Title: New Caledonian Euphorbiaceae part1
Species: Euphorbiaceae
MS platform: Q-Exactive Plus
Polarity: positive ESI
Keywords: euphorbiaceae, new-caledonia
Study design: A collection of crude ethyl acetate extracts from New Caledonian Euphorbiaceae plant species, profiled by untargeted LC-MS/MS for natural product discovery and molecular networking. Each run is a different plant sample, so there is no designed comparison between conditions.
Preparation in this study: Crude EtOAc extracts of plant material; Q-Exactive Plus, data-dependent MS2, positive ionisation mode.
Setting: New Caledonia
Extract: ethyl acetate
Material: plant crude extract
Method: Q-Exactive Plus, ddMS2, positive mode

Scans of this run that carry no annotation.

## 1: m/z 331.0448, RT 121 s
Vs (50-100%): 299.018 316.021 331.045. M (4-15%): 271.023 300.022 317.025.

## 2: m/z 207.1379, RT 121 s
Vs (50-100%): 149.096 207.138. S (15-50%): 95.086 123.080 189.127. M (4-15%): 107.086 119.086 147.117 161.132 184.969.

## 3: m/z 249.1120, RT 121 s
Vs (50-100%): 159.080 187.075 249.112. S (15-50%): 129.070 131.085 157.065 161.096 189.091 204.078 231.101.

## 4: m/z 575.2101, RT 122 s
Vs (50-100%): 575.211. M (4-15%): 207.869 397.124 443.171 502.892. W (0-4%): 81.070 186.196.

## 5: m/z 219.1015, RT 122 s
Vs (50-100%): 189.091. S (15-50%): 131.086 141.070 157.065 159.080 174.067 201.091 219.101. M (4-15%): 129.070 169.064.

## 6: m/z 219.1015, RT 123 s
Vs (50-100%): 174.067 189.091. S (15-50%): 129.070 131.086 141.070 157.065 159.080 190.094 201.091 219.101.

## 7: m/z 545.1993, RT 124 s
Vs (50-100%): 545.194. M (4-15%): 85.936 151.038 162.824 234.078 334.766.

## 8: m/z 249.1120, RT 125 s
Vs (50-100%): 159.080 249.112. S (15-50%): 129.070 131.085 161.096 187.075 189.091 204.078 231.101. M (4-15%): 171.080.

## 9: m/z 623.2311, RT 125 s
Vs (50-100%): 234.086. S (15-50%): 203.052 235.093 413.157. M (4-15%): 113.021 185.042 201.036 211.096 232.070 233.078.

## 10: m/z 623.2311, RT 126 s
Vs (50-100%): 234.086. S (15-50%): 203.052 235.091 413.157. M (4-15%): 113.021 185.042 201.037 232.070 233.078 414.160.

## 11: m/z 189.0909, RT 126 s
Vs (50-100%): 189.091. S (15-50%): 129.070 157.065 174.067. M (4-15%): 131.085 158.072 161.096. W (0-4%): 105.070 143.085 175.071.

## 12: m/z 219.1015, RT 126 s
Vs (50-100%): 189.091. S (15-50%): 131.086 141.070 157.065 159.080 174.067 201.091 219.102. M (4-15%): 169.065 186.068.

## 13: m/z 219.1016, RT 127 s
Vs (50-100%): 174.067 189.091. S (15-50%): 131.085 141.070 157.065 159.080 175.073 190.094 201.091 219.101.

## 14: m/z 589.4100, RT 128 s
Vs (50-100%): 588.410 589.413.

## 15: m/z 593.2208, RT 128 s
Vs (50-100%): 234.086. S (15-50%): 201.037 203.052 235.093 383.147. M (4-15%): 95.011 113.021 185.042 219.063 593.224.

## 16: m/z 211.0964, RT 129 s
Vs (50-100%): 179.070. S (15-50%): 123.044 151.075. M (4-15%): 105.070 133.065 150.068 165.091 167.070 180.073 193.086.

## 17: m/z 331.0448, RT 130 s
Vs (50-100%): 299.018 316.021 331.045. M (4-15%): 271.023 300.022 317.024.

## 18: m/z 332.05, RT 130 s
Vs (50-100%): 299.018 316.021. S (15-50%): 271.023 300.022 317.024 332.048. M (4-15%): 272.027 301.025.

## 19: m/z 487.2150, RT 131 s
Vs (50-100%): 487.215. S (15-50%): 335.094. M (4-15%): 355.172. W (0-4%): 157.008 275.074 336.097 356.175.

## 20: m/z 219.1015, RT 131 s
Vs (50-100%): 174.067 189.091. S (15-50%): 131.085 141.070 157.065 159.080 175.073 190.094 201.091 219.101.

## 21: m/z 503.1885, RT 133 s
Vs (50-100%): 503.188. M (4-15%): 67.084 89.060 114.091 153.019 222.240 290.219 360.352 433.097.

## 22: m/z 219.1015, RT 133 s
Vs (50-100%): 189.091. S (15-50%): 131.086 141.070 157.065 159.080 174.067 201.091 219.102. M (4-15%): 129.070 169.064.

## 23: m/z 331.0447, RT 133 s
Vs (50-100%): 299.018 331.045. S (15-50%): 316.021. M (4-15%): 271.023 300.022.

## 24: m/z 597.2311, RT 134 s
Vs (50-100%): 175.036 385.126 597.231. S (15-50%): 114.091 204.076 219.063 399.140. M (4-15%): 78.926 380.952 386.129.

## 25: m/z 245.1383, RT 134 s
Vs (50-100%): 97.102 125.096. S (15-50%): 55.055 57.034 67.055 83.086 107.086 189.112. M (4-15%): 79.055 81.070.

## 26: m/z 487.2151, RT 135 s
Vs (50-100%): 487.215. S (15-50%): 335.095. W (0-4%): 63.898 63.902 275.075 336.099 355.173.

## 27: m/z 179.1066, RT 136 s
Vs (50-100%): 133.101 179.107. S (15-50%): 107.086 161.096. M (4-15%): 93.070 105.070 119.086 121.065 134.956 150.951.

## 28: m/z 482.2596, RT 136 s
Vs (50-100%): 153.127. S (15-50%): 69.034 71.050 85.029 87.045 97.029 115.039 133.049 135.117 262.118.

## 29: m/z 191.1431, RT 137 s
Vs (50-100%): 133.101 191.143. S (15-50%): 69.034 107.086 121.101 137.096 149.132 173.132. M (4-15%): 81.070 135.081.

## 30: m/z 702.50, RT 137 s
Vs (50-100%): 701.494 702.497.

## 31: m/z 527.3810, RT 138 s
Vs (50-100%): 114.092. S (15-50%): 228.160 341.243. M (4-15%): 96.081 209.165 227.175 245.186 322.249 340.259 358.270.

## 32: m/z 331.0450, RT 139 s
Vs (50-100%): 299.019 331.045. S (15-50%): 316.022. M (4-15%): 271.024 300.023 317.025.

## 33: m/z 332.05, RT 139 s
Vs (50-100%): 299.019 316.021. S (15-50%): 271.024 300.022 317.025 332.048. M (4-15%): 272.027 301.025.

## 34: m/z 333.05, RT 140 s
Vs (50-100%): 300.022 317.025. S (15-50%): 272.027 301.024 318.027 333.050. M (4-15%): 299.019.

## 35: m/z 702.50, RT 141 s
Vs (50-100%): 702.498. W (0-4%): 600.160.

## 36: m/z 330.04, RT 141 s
Vs (50-100%): 299.019. S (15-50%): 316.022. M (4-15%): 271.024 315.014.

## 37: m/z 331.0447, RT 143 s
Vs (50-100%): 299.018 316.021 331.045. M (4-15%): 271.023 300.023 317.025.

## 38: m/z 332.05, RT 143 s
Vs (50-100%): 299.018 316.021. S (15-50%): 271.023 300.022 317.024 332.048. M (4-15%): 272.027.

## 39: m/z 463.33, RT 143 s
Vs (50-100%): 331.045 463.325. S (15-50%): 299.018 301.070 332.048. M (4-15%): 114.092 300.022 316.021.

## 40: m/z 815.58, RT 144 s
Vs (50-100%): 815.582. W (0-4%): 272.076.

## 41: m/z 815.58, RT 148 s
Vs (50-100%): 815.581. M (4-15%): 64.064. W (0-4%): 64.060 71.055 251.753 328.751 389.893.

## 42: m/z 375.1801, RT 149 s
Vs (50-100%): 177.091. S (15-50%): 193.086. M (4-15%): 114.091 133.065 151.075 161.059 167.070 178.094 195.101.

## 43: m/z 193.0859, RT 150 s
Vs (50-100%): 133.065 161.060 193.086. S (15-50%): 105.070. M (4-15%): 64.978 143.060 162.063 178.063 191.034. W (0-4%): 115.054.

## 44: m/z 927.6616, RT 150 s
Vs (50-100%): 927.661.

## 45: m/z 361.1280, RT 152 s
Vs (50-100%): 137.060. M (4-15%): 91.055 119.049 165.054 181.085.

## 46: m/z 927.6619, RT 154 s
Vs (50-100%): 927.661.

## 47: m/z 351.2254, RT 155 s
Vs (50-100%): 351.225. M (4-15%): 114.091 147.044. W (0-4%): 119.049.

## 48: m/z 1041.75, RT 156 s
Vs (50-100%): 1040.745 1041.748.

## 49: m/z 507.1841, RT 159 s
Vs (50-100%): 507.183. S (15-50%): 355.063. M (4-15%): 114.092 356.065.

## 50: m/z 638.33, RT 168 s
Vs (50-100%): 153.018. M (4-15%): 85.029 127.039 154.021 171.028.

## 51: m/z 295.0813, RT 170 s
Vs (50-100%): 235.060. S (15-50%): 207.065 233.081 249.076. M (4-15%): 179.070 217.049 221.080 231.065 236.063 277.071.

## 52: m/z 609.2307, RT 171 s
Vs (50-100%): 412.149. S (15-50%): 114.091 382.138 394.138 397.123 609.230. M (4-15%): 379.116 383.144 395.142 413.152.

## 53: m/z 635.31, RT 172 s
Vs (50-100%): 153.018. S (15-50%): 114.091 303.231. M (4-15%): 127.039 171.029 285.221 321.242.

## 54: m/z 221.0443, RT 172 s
Vs (50-100%): 221.044. S (15-50%): 163.039. M (4-15%): 63.979 107.049 193.050 206.021. W (0-4%): 135.044 165.054 174.985 177.091.

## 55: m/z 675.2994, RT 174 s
Vs (50-100%): 675.297. M (4-15%): 114.092 153.018. W (0-4%): 54.012 59.968 151.039 209.165 263.997 277.980 417.041.

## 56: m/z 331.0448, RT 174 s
Vs (50-100%): 299.018 316.021 331.044. M (4-15%): 271.023 300.022 315.013 317.024.

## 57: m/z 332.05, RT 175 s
Vs (50-100%): 299.018 316.021. S (15-50%): 271.023 300.022 317.024 332.048. M (4-15%): 272.027 301.026.

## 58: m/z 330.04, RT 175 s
Vs (50-100%): 299.018. S (15-50%): 315.013 316.021 330.037. M (4-15%): 271.023.

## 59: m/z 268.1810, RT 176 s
Vs (50-100%): 74.097. S (15-50%): 195.092. M (4-15%): 175.123 196.095 268.180.

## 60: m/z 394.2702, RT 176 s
Vs (50-100%): 362.243. S (15-50%): 84.056 114.092 226.155 363.245. M (4-15%): 109.101 110.072 208.144 292.202 394.270.

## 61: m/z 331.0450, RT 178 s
Vs (50-100%): 299.018 316.021 331.044. M (4-15%): 271.023 300.021 315.014 315.085 317.024.

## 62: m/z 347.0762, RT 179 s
Vs (50-100%): 317.029 332.052 347.076. M (4-15%): 114.091 318.033 333.055.

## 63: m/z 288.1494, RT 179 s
Vs (50-100%): 195.091 288.149. M (4-15%): 94.065 196.095.

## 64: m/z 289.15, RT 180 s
Vs (50-100%): 195.091. S (15-50%): 196.095 289.152. M (4-15%): 94.065.

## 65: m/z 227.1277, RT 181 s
Vs (50-100%): 95.086 135.117 163.112. S (15-50%): 67.055 81.070 83.086 107.049 107.086 145.101 227.128.

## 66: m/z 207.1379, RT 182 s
Vs (50-100%): 71.050 137.096 163.111. S (15-50%): 69.034 121.065 123.081 133.065 149.096 184.969 207.138.

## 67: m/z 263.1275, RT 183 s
Vs (50-100%): 121.101. S (15-50%): 107.086 109.101 119.086 123.080 137.096 164.119 165.127 189.127 263.128.

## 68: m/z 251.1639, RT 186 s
Vs (50-100%): 177.091 187.148 233.153. S (15-50%): 95.086 133.101 145.101 163.075 173.132 215.142 251.164.

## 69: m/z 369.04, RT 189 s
Vs (50-100%): 265.025 293.021. S (15-50%): 114.091 151.039 199.015 283.036 309.015. M (4-15%): 237.031 291.005 294.023.

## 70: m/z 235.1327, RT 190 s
Vs (50-100%): 123.044. M (4-15%): 67.055 79.055 93.070 95.049 95.086 107.086 119.086 147.080 161.132.

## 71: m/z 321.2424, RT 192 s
Vs (50-100%): 95.086 107.086 109.101 145.101 173.133 227.179 285.222. S (15-50%): 105.070 187.148 201.163.

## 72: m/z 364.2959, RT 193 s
Vs (50-100%): 60.056. S (15-50%): 93.070 107.086 212.176 364.295. M (4-15%): 72.056 81.070 109.101 135.117 210.160.

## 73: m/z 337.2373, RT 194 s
Vs (50-100%): 135.080. S (15-50%): 81.070 95.086 107.086 109.101 121.101 135.117 147.117 149.096 337.236.

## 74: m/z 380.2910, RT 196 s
Vs (50-100%): 140.118. S (15-50%): 98.097 348.264 380.291. M (4-15%): 60.056 64.025 72.056 93.070 212.175 238.191.

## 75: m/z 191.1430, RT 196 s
Vs (50-100%): 107.086 109.101 121.101 131.086 173.132 191.143. S (15-50%): 71.050 105.070 133.101 147.117.

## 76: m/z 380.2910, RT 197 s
Vs (50-100%): 60.056 140.118 196.144 246.181 348.264. S (15-50%): 93.070 109.101 212.176 228.171 349.268.

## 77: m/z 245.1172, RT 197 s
Vs (50-100%): 161.132 171.117 189.127 199.112. S (15-50%): 119.086 143.085 156.093 157.101 217.122 227.106.

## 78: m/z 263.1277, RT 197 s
Vs (50-100%): 63.933 121.065 161.133 171.117 175.075 189.127 199.112 217.122 227.106. S (15-50%): 171.080.

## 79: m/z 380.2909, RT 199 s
Vs (50-100%): 196.144 348.264. S (15-50%): 60.056 93.070 107.086 109.101 110.073 140.118 212.175 380.291.

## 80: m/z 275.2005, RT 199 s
Vs (50-100%): 105.070 119.086 133.101 147.117 275.200. S (15-50%): 81.070 91.054 93.070 107.085 145.101.

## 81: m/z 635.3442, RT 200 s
Vs (50-100%): 151.039. M (4-15%): 125.060 152.042 153.018 169.049.

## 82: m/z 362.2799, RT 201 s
Vs (50-100%): 210.160 362.279. S (15-50%): 60.056 64.062 81.070 84.056 93.070 107.086 151.112 344.269.

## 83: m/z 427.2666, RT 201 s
Vs (50-100%): 427.267. S (15-50%): 114.091. M (4-15%): 121.028 151.075. W (0-4%): 95.995 100.965 147.116 191.108 241.739 292.764.

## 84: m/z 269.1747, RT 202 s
Vs (50-100%): 81.070 93.070. S (15-50%): 57.034 67.055 69.070 79.055 95.086 107.086 121.101 149.132.

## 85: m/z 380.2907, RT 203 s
Vs (50-100%): 140.118. S (15-50%): 98.097 347.252. M (4-15%): 60.056 81.070 84.056 93.070 278.222 348.263 380.290.

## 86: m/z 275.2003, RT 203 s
Vs (50-100%): 91.055 105.070 119.086 133.101 147.117 275.200. S (15-50%): 81.070 93.070 95.086 107.086.

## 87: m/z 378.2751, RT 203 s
Vs (50-100%): 346.248. S (15-50%): 84.056 112.087 210.160 276.207. M (4-15%): 110.073 262.191 291.230 347.252 378.275.

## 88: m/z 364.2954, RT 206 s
Vs (50-100%): 212.175. S (15-50%): 364.295. M (4-15%): 60.056 81.070 84.056 93.070 107.086 140.118 210.160 213.179.

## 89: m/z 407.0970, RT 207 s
Vs (50-100%): 165.054. S (15-50%): 183.065. M (4-15%): 71.013 127.039 137.023 147.044 155.034 166.058 183.029 197.081.

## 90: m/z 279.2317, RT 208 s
Vs (50-100%): 67.055 81.070 95.086 109.101. S (15-50%): 69.070 93.070 107.086 121.101 123.117 135.117.

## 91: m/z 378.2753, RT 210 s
Vs (50-100%): 346.248. S (15-50%): 84.056 109.065 110.073 140.118 151.112 196.144 210.160 278.223. M (4-15%): 109.101.

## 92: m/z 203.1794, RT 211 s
Vs (50-100%): 95.086 147.117 203.179. S (15-50%): 81.070 105.070 107.086 109.101 119.086 133.101 161.132.

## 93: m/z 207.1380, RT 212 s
Vs (50-100%): 109.065 111.081 115.964 147.117 184.969 189.127 207.138. S (15-50%): 149.096 151.075 171.116.

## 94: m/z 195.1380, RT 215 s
Vs (50-100%): 81.070 93.070 135.117. S (15-50%): 67.055 91.055 95.086 107.086 133.101 149.132 195.138.

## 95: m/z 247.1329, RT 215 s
Vs (50-100%): 137.096 205.122 247.132. S (15-50%): 83.050 147.080 173.096 229.122. M (4-15%): 109.101 163.075 201.128.

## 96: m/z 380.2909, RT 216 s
Vs (50-100%): 278.223 348.265. S (15-50%): 84.056 112.087 166.134 180.150 194.165 212.176 293.246. M (4-15%): 129.090.

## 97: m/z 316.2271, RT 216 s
Vs (50-100%): 135.117 172.112 298.216. S (15-50%): 95.086 119.086 121.102 133.101 175.148 190.122 316.227.

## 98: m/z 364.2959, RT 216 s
Vs (50-100%): 60.056 210.160 212.176 346.285 364.296. S (15-50%): 69.071 81.070 93.070 111.081 228.170.

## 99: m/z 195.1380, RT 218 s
Vs (50-100%): 67.055 81.070 93.070 135.117. S (15-50%): 91.055 95.086 107.086 118.925 133.101 149.132.

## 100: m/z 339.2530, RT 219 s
Vs (50-100%): 113.096 135.117 147.117 199.148. S (15-50%): 81.070 93.070 107.086 121.101 159.117 187.148.
